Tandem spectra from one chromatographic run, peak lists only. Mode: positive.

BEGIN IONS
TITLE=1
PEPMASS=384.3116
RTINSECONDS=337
107.074 134
135.000 180
136.917 145
154.927 162
173.091 138
195.218 131
208.107 138
227.063 145
235.048 198
265.098 145
282.249 134
305.103 244
305.126 169
319.192 141
323.120 148
325.231 258
326.234 134
329.181 134
335.104 169
342.043 159
342.234 138
343.127 378
364.144 145
367.238 145
368.223 173
382.270 152
382.336 148
384.310 999
END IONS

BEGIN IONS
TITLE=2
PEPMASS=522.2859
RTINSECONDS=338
108.022 176
153.050 100
184.074 222
198.141 110
198.777 179
224.029 107
235.974 95
237.223 97
238.161 112
265.180 97
274.173 133
298.150 110
313.243 100
337.272 999
338.275 582
349.045 130
350.276 273
404.173 112
405.110 105
413.270 92
436.186 100
443.121 100
471.537 100
477.128 97
487.288 95
520.275 102
520.339 105
520.429 100
END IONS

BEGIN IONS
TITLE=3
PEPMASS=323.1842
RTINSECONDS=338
110.048 609
117.054 689
133.083 517
136.926 402
151.111 471
153.092 459
159.113 368
165.019 586
171.170 436
199.058 539
220.002 413
220.100 574
231.011 562
231.117 218
250.123 551
263.991 344
271.074 459
283.269 666
299.878 57
319.985 195
321.164 425
321.268 528
321.667 551
323.181 999
END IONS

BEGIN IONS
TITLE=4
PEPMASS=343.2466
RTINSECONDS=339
112.067 42
140.893 43
147.072 64
195.093 34
199.173 60
234.110 34
237.186 49
240.236 36
243.787 28
252.217 40
252.910 59
255.225 43
255.887 39
257.242 50
268.104 54
282.275 107
287.198 46
289.192 42
298.212 49
303.140 54
305.135 43
324.164 44
326.291 50
327.238 35
341.157 48
341.193 47
341.245 54
343.243 999
END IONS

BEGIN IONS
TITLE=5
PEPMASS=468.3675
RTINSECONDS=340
128.978 345
133.957 407
162.950 292
189.171 566
193.136 486
211.083 327
217.101 521
227.192 389
237.158 354
247.208 477
268.998 416
274.133 407
345.130 407
347.222 336
350.151 336
354.195 283
354.229 371
364.148 389
380.211 354
386.241 354
397.159 345
402.223 380
407.252 469
431.279 283
452.321 274
466.233 336
466.287 804
468.370 999
END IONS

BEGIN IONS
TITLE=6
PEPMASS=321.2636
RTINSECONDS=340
195.124 229
196.109 264
213.004 187
227.126 194
229.173 291
263.177 257
268.003 347
277.216 319
280.840 55
283.253 278
302.226 243
317.158 250
318.176 347
319.222 999
319.309 83
END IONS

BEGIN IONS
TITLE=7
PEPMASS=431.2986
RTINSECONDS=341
109.027 359
128.960 295
129.044 253
153.087 267
183.917 253
199.167 225
207.132 246
225.189 295
239.121 380
253.172 260
255.133 225
267.196 289
269.217 302
292.270 239
331.189 380
354.162 317
368.128 260
369.274 394
373.423 310
386.136 302
387.247 338
399.295 274
408.329 267
415.263 295
428.477 302
429.137 253
429.232 267
431.297 999
END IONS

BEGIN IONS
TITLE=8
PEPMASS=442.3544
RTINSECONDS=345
97.098 90
137.089 81
147.094 95
165.052 65
200.179 67
214.036 62
223.092 83
267.866 80
281.216 83
282.275 108
298.993 78
302.818 94
303.032 81
323.251 76
333.158 67
346.211 64
354.240 85
370.916 81
380.214 72
383.878 74
402.215 81
404.305 80
406.288 71
407.762 64
425.372 81
439.256 72
439.767 67
442.353 999
END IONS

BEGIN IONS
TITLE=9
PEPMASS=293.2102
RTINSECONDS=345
91.047 77
114.080 72
122.052 92
129.121 100
140.107 125
140.911 97
141.100 120
142.117 85
142.135 47
149.129 52
151.107 107
152.008 72
153.116 92
160.130 999
175.150 137
177.123 82
179.110 107
211.968 92
218.108 152
233.121 55
235.073 117
235.183 80
247.214 30
255.228 80
258.181 75
273.225 107
291.196 122
291.244 189
END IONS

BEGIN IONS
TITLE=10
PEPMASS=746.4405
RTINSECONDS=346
94.007 315
133.088 315
227.120 287
233.115 293
268.156 248
325.143 326
387.823 248
389.270 259
401.200 259
445.230 265
461.261 265
472.290 248
476.241 248
539.348 248
608.159 259
615.350 248
686.413 298
699.889 254
700.052 287
700.179 281
702.411 259
702.893 403
713.437 254
721.374 265
733.877 271
743.438 281
744.441 436
746.441 999
END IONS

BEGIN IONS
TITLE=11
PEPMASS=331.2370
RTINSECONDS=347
107.083 121
142.943 88
169.052 88
176.100 90
218.088 134
249.186 94
257.201 80
258.226 98
259.978 96
263.837 63
267.027 50
270.155 42
270.181 88
270.894 40
271.094 109
271.204 999
271.239 105
272.121 34
272.207 297
273.215 73
274.127 36
276.941 61
295.186 77
314.248 65
323.222 75
329.182 105
329.268 98
329.297 82
END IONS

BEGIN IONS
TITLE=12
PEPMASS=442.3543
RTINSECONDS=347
155.837 122
199.165 112
203.119 220
221.140 108
223.169 105
253.173 119
282.279 122
306.019 115
307.187 133
312.905 178
319.117 108
329.236 154
331.225 140
337.136 119
347.253 168
355.988 161
359.036 126
362.150 129
365.171 164
378.168 112
379.191 115
387.243 108
395.214 119
402.339 189
405.303 147
415.843 220
423.286 129
442.351 999
END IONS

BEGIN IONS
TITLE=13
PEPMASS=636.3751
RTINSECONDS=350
170.132 79
195.116 70
196.123 80
227.206 70
228.199 130
244.151 104
300.957 70
317.200 68
365.178 68
457.163 68
489.210 73
519.957 74
538.281 118
557.241 68
562.237 82
570.758 77
593.690 109
594.020 100
606.972 74
617.782 70
619.351 70
621.993 80
630.369 79
633.362 80
633.857 73
634.357 77
634.392 109
636.369 999
END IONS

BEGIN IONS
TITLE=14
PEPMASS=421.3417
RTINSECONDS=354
107.085 117
126.053 64
133.063 74
133.127 85
159.139 64
171.139 57
178.086 103
203.062 87
218.067 46
273.883 80
291.199 88
335.676 94
335.815 44
342.230 46
352.942 76
359.221 58
363.332 67
367.166 83
373.204 88
374.655 57
377.213 92
386.468 69
418.387 62
419.223 83
419.274 95
419.395 83
419.809 48
421.339 999
END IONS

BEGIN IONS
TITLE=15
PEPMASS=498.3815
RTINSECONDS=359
95.904 72
121.095 84
145.102 78
151.106 80
175.079 92
182.207 76
224.133 74
232.123 71
236.149 180
237.157 116
245.103 100
265.167 80
276.144 98
279.188 72
346.218 76
346.263 90
355.159 90
399.160 80
428.436 82
443.309 84
458.245 78
461.279 78
480.363 74
492.283 84
493.551 76
495.180 100
496.345 157
498.374 999
END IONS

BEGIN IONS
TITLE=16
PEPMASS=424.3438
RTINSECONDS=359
100.131 121
115.034 76
142.936 102
144.102 111
211.167 88
253.212 102
264.163 90
269.171 93
270.076 93
295.185 139
307.270 111
308.283 70
320.160 81
325.150 70
331.221 74
335.159 76
343.185 86
357.145 195
378.226 97
385.307 81
389.262 63
399.160 74
407.212 81
408.309 88
422.304 67
422.370 65
422.492 72
424.345 999
END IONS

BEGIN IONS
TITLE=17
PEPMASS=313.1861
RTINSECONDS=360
101.102 388
120.003 282
146.065 435
159.003 282
171.014 458
175.179 458
177.123 435
179.035 564
195.182 787
198.093 458
211.132 623
213.199 447
223.794 165
245.109 223
249.217 411
295.223 517
298.301 494
300.771 317
311.154 353
313.190 999
END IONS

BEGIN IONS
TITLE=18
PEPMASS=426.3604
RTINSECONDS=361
99.036 140
118.083 111
193.917 125
257.181 117
285.138 120
286.343 108
292.093 114
295.192 131
299.213 100
304.083 148
307.256 148
308.292 117
322.312 401
323.319 157
335.162 102
340.984 114
358.135 128
383.169 105
384.682 142
392.150 111
392.237 165
398.195 105
398.814 142
410.100 102
418.957 137
424.250 219
424.341 532
426.356 999
END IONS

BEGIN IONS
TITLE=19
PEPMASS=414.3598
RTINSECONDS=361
99.035 192
137.029 209
142.934 149
183.038 192
195.169 273
217.788 179
220.008 192
230.074 179
295.264 611
296.258 149
296.291 192
306.099 154
314.269 145
323.065 222
341.241 154
349.180 171
354.012 192
355.146 158
356.157 145
356.345 145
357.144 154
369.243 209
371.166 256
395.305 226
396.200 149
412.340 196
412.417 230
414.356 999
END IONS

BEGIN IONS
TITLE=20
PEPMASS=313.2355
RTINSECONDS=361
98.893 17
107.083 19
125.058 75
128.947 54
147.082 83
159.006 61
161.113 61
171.011 71
173.986 59
185.023 64
187.110 76
193.906 43
211.861 56
221.253 64
229.978 71
283.987 31
289.839 78
295.276 82
298.316 80
309.136 82
309.188 66
311.162 78
311.194 82
313.234 999
END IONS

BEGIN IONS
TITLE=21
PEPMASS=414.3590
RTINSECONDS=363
99.051 307
111.115 223
171.099 228
182.154 168
212.029 252
212.807 178
212.929 183
234.040 247
243.076 188
295.256 218
295.332 282
296.147 129
296.257 178
301.130 252
326.270 168
329.365 158
331.221 139
355.141 183
357.154 252
358.148 193
366.164 208
371.158 143
372.147 173
375.333 183
385.651 178
389.180 139
412.340 539
414.355 999
END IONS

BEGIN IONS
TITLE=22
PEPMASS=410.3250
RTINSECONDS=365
93.065 285
129.010 383
132.098 267
133.035 285
141.094 221
207.029 267
232.926 238
293.175 232
307.155 290
308.290 482
309.301 209
317.172 209
334.325 221
339.259 256
349.198 314
350.307 215
363.651 308
364.205 343
367.185 337
369.140 215
369.186 261
371.163 383
374.936 250
387.733 250
394.289 308
400.983 354
408.213 308
410.320 999
END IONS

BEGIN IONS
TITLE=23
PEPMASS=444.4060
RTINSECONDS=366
115.034 103
132.100 116
163.107 78
179.070 101
218.953 94
255.273 132
262.942 85
283.266 101
284.270 101
289.175 116
291.189 89
310.867 85
319.121 89
320.331 107
323.147 118
323.255 83
330.877 85
331.185 94
357.142 89
359.145 123
382.367 92
382.714 114
385.038 101
387.112 83
415.275 92
426.342 103
427.699 87
444.402 999
END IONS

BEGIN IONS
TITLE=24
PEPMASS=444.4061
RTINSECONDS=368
87.077 205
136.110 150
139.108 130
144.098 168
176.933 150
177.121 123
196.104 219
219.018 147
232.186 130
246.089 175
249.173 130
253.191 127
265.180 130
271.146 150
283.263 123
294.314 161
327.206 175
339.339 140
354.124 130
377.244 130
382.358 257
399.152 175
406.216 168
407.180 154
419.173 133
427.756 127
442.807 133
444.400 999
END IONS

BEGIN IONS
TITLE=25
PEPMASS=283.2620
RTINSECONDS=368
169.072 238
171.133 250
221.034 250
235.241 256
239.241 116
240.131 250
244.126 292
264.199 262
264.969 85
265.202 219
265.259 274
266.711 274
267.196 55
278.939 122
281.173 999
281.194 171
281.253 219
281.290 286
281.751 91
END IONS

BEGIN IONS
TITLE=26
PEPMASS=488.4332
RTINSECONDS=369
102.098 166
109.096 151
122.871 155
132.100 144
132.123 155
133.008 180
203.053 112
209.038 94
230.153 112
233.252 97
255.006 108
255.092 191
309.209 115
334.245 162
338.339 108
343.214 148
371.158 108
383.150 137
394.249 133
427.311 112
428.308 108
443.259 198
468.806 159
471.291 166
485.292 166
486.279 148
486.382 234
488.426 999
END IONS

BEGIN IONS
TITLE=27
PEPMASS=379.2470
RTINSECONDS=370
115.032 288
117.086 325
149.017 325
161.981 371
164.952 379
177.007 356
195.124 242
276.193 197
288.130 325
288.194 242
297.059 235
297.228 643
297.893 303
298.240 340
310.116 379
313.197 280
321.239 174
325.042 356
345.160 212
346.033 431
346.251 182
363.131 189
364.213 250
368.204 325
377.212 288
377.267 272
377.731 272
379.243 999
END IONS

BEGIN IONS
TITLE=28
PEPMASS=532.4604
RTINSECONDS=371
133.061 568
145.115 707
161.050 568
180.083 555
186.974 596
193.122 582
211.199 624
225.088 860
233.146 624
265.138 582
285.199 680
301.217 680
307.145 527
377.271 568
395.238 638
399.177 707
401.175 652
403.234 638
422.321 999
423.368 624
425.176 666
441.096 568
470.273 568
529.156 680
529.318 638
529.614 693
530.301 596
530.348 693
END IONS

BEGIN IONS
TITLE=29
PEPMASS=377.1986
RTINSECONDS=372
181.054 60
213.112 37
225.790 66
246.998 57
249.196 49
257.028 67
257.248 26
272.909 40
275.843 79
295.090 99
295.771 67
297.195 47
297.241 999
297.742 29
298.244 107
299.246 63
299.878 21
301.341 37
315.710 24
317.202 67
318.251 63
322.114 44
335.301 57
356.683 60
374.024 29
375.218 59
375.263 91
375.360 73
END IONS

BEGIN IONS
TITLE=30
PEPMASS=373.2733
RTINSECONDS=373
99.041 286
108.071 230
115.103 73
181.172 140
191.227 326
193.081 236
227.051 225
229.900 34
253.170 213
255.229 219
263.158 185
265.215 168
267.144 264
283.260 152
293.203 230
297.234 202
318.126 67
319.189 281
329.204 247
334.140 129
340.782 208
354.329 241
371.163 786
371.242 208
371.270 236
371.361 225
373.274 999
END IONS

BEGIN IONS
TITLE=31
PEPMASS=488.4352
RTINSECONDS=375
110.067 208
127.154 208
158.069 187
222.979 187
223.166 136
269.989 251
272.127 183
273.064 145
293.352 153
294.875 179
309.276 174
321.332 145
338.339 149
341.197 136
347.215 170
348.184 280
382.216 153
383.154 174
401.234 191
406.163 136
419.206 145
421.221 157
431.167 149
436.190 140
447.190 234
469.315 187
471.292 145
488.432 999
END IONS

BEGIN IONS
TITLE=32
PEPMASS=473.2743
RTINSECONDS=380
107.083 137
177.113 146
189.048 189
199.136 178
227.196 352
236.148 352
237.148 303
244.085 157
252.047 166
298.305 131
321.140 137
351.187 134
361.060 140
371.154 137
393.171 151
431.228 178
441.175 140
441.677 154
445.184 137
456.345 128
463.281 166
470.387 239
470.803 157
470.950 154
471.287 149
471.321 143
471.386 210
473.271 999
END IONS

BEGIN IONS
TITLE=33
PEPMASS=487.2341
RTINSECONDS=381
125.932 48
142.937 53
151.912 55
209.961 55
221.149 51
222.975 80
227.197 90
228.200 50
279.697 47
297.137 54
316.881 49
349.161 45
363.142 49
365.145 168
366.144 60
373.211 46
383.150 74
384.279 46
387.141 53
396.251 55
400.083 57
401.162 47
406.175 125
415.323 48
424.181 136
445.163 59
485.272 108
487.230 999
END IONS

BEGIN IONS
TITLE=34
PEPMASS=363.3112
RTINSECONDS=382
115.017 406
129.087 931
129.116 254
193.044 339
195.116 999
199.237 288
219.170 660
243.172 762
257.241 593
262.209 542
265.043 610
267.124 440
273.168 186
304.204 898
305.163 559
317.203 423
319.241 593
321.253 728
325.085 660
330.652 660
335.198 220
347.244 288
361.224 610
END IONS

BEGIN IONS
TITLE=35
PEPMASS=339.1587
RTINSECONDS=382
142.934 195
145.021 150
181.121 188
184.855 158
234.137 90
234.240 56
251.134 173
255.082 184
269.115 30
271.933 38
279.114 124
314.191 139
315.137 203
324.328 346
333.172 23
337.187 41
339.156 999
END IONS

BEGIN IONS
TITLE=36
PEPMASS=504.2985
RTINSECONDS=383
99.043 112
143.103 124
159.086 91
181.939 94
227.119 119
240.977 142
257.146 150
282.760 94
283.258 406
285.158 114
326.148 101
385.103 96
396.389 99
405.242 129
422.152 119
423.163 107
443.200 104
457.810 104
466.241 134
474.289 99
484.266 119
485.261 160
491.100 99
501.313 155
501.394 241
502.294 94
502.401 180
504.296 999
END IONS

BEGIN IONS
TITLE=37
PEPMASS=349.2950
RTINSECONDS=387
123.078 306
133.085 926
151.102 266
156.105 300
175.825 286
177.107 293
190.078 386
195.027 273
195.060 253
195.120 999
197.128 206
199.198 266
205.134 300
207.178 226
209.113 246
211.126 233
242.106 413
243.224 246
248.254 200
262.239 240
272.298 286
284.849 353
305.268 200
320.192 313
347.082 313
347.171 313
347.230 266
349.293 946
END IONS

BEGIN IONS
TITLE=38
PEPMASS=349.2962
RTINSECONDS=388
107.062 318
111.004 311
122.069 355
123.076 259
133.081 385
139.005 385
149.131 252
180.030 274
195.119 999
196.120 385
217.148 274
217.189 400
221.114 222
227.192 363
240.233 244
247.142 289
250.246 311
252.081 259
254.250 370
277.150 533
292.191 104
306.089 311
308.968 252
313.211 252
321.318 229
333.132 229
END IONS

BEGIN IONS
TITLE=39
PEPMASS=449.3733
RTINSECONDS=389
126.051 75
133.081 86
214.130 75
222.970 95
227.108 80
255.964 70
273.119 111
307.678 82
311.151 79
326.335 75
341.256 73
346.318 71
365.146 164
382.227 70
391.382 89
405.290 71
407.702 79
408.220 79
427.761 84
431.270 98
433.132 89
442.175 73
446.260 82
446.416 152
446.882 113
447.379 73
447.419 168
449.368 999
END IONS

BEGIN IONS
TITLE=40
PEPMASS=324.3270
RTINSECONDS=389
91.881 52
100.985 52
113.089 139
135.035 64
161.133 171
183.151 107
193.111 159
199.035 191
208.101 203
231.141 223
269.119 155
277.094 199
277.210 159
281.053 60
282.015 123
285.148 171
285.279 147
322.221 163
322.250 155
324.324 999
END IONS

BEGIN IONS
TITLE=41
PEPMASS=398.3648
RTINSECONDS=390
107.074 39
109.104 59
135.074 64
153.084 43
166.005 38
168.829 43
179.089 36
207.097 44
208.101 37
213.042 36
263.128 37
308.985 48
309.279 181
310.279 39
311.320 41
313.152 51
321.211 54
337.239 46
338.775 41
340.352 43
355.207 40
356.168 40
356.736 41
370.150 37
378.714 44
381.278 45
395.186 48
398.362 999
END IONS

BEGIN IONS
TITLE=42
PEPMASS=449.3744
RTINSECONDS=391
103.088 196
105.066 217
133.088 243
211.123 180
222.971 227
225.162 439
252.126 201
255.970 233
279.201 211
279.234 280
283.160 217
317.016 211
320.929 233
355.241 248
365.147 254
369.140 248
390.201 211
401.150 180
404.097 238
408.204 291
431.196 222
433.978 270
440.728 211
446.421 581
447.289 391
447.358 233
447.430 581
449.371 999
END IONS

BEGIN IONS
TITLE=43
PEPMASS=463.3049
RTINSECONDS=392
127.044 117
133.099 86
135.019 106
155.063 80
178.099 82
196.949 113
204.961 122
263.132 73
295.113 82
305.215 80
311.298 100
316.665 73
323.906 82
325.239 95
347.248 75
365.140 84
372.178 82
376.977 73
379.706 97
391.211 80
406.192 95
423.183 84
437.150 82
452.206 97
460.394 109
461.289 102
461.373 86
463.299 999
END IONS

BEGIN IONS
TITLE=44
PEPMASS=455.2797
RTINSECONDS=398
98.930 48
101.056 51
142.932 49
211.028 49
218.203 54
234.180 60
253.138 49
271.153 45
276.160 64
289.131 48
333.202 49
335.253 48
344.211 45
377.217 64
390.669 54
414.189 83
421.335 56
421.871 58
425.225 54
434.226 49
439.380 55
441.322 58
442.317 56
447.295 54
453.225 124
453.288 195
453.728 61
455.276 999
END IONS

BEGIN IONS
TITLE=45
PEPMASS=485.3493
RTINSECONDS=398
121.058 267
133.082 622
144.074 301
155.061 274
165.088 253
189.051 370
190.067 308
201.164 410
239.164 349
247.197 274
291.231 301
325.200 260
353.297 253
359.021 329
359.208 376
369.240 260
375.245 260
379.005 301
403.146 253
404.250 274
406.257 280
437.355 294
446.285 335
446.780 308
451.945 335
469.319 267
482.278 342
485.347 999
END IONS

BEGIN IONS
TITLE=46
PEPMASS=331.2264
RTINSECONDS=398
90.962 187
109.011 219
128.992 181
134.015 250
159.116 306
179.211 256
211.966 375
212.053 100
217.099 275
222.920 137
226.916 81
237.217 200
239.242 212
253.024 175
265.144 269
272.163 169
273.962 262
278.281 94
284.161 287
289.148 300
291.168 343
294.854 256
297.223 306
329.084 150
329.220 287
331.224 999
END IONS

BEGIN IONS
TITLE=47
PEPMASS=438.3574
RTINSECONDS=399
104.054 100
119.050 100
166.097 112
195.096 137
209.190 98
217.160 105
221.131 105
227.063 94
247.195 94
255.244 107
259.135 110
260.184 103
269.119 98
291.226 89
309.304 96
311.088 91
313.204 94
315.007 125
315.179 235
357.126 103
359.737 103
396.350 98
399.275 112
405.310 100
407.838 121
421.348 103
436.254 226
438.354 999
END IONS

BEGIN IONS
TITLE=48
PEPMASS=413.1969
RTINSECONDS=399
101.061 503
114.084 315
119.082 416
121.093 329
132.096 295
133.081 295
151.099 302
154.996 295
165.093 315
178.113 329
227.207 362
254.139 342
257.175 349
272.160 329
280.230 349
293.216 302
311.292 463
328.287 309
341.146 309
385.260 362
393.353 369
408.965 382
410.378 375
410.765 315
411.165 302
411.284 382
411.340 879
413.192 999
END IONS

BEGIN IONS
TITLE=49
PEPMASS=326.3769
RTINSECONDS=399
141.086 55
145.014 89
156.950 106
157.117 115
186.216 62
186.977 47
191.180 75
202.124 27
203.048 82
211.911 71
214.188 82
244.157 126
249.186 71
251.049 64
259.161 197
265.141 80
267.264 71
280.116 60
281.110 104
281.173 80
283.112 106
285.172 86
310.316 89
326.375 999
END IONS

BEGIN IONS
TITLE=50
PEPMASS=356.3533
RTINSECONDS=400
141.042 288
167.032 248
200.070 275
253.163 288
265.146 181
266.166 228
269.171 221
272.121 255
275.149 154
282.162 248
283.149 295
297.234 174
313.183 275
315.169 268
316.255 235
320.334 174
331.297 322
333.191 282
338.105 141
338.337 999
339.292 148
339.351 282
346.389 168
354.173 282
354.252 208
354.311 268
354.345 228
356.348 208
END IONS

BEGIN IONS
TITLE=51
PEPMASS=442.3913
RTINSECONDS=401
95.078 99
109.104 118
120.096 114
135.114 192
155.085 89
209.188 367
210.186 116
215.195 95
227.194 110
227.215 97
236.249 99
248.878 112
254.799 114
255.193 110
257.232 101
276.716 99
309.281 339
310.282 280
315.187 99
316.180 99
323.293 95
343.104 103
385.229 91
405.378 126
409.246 93
440.271 141
440.736 91
442.387 999
END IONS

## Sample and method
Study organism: Homo sapiens
Acquired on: maXis
Study: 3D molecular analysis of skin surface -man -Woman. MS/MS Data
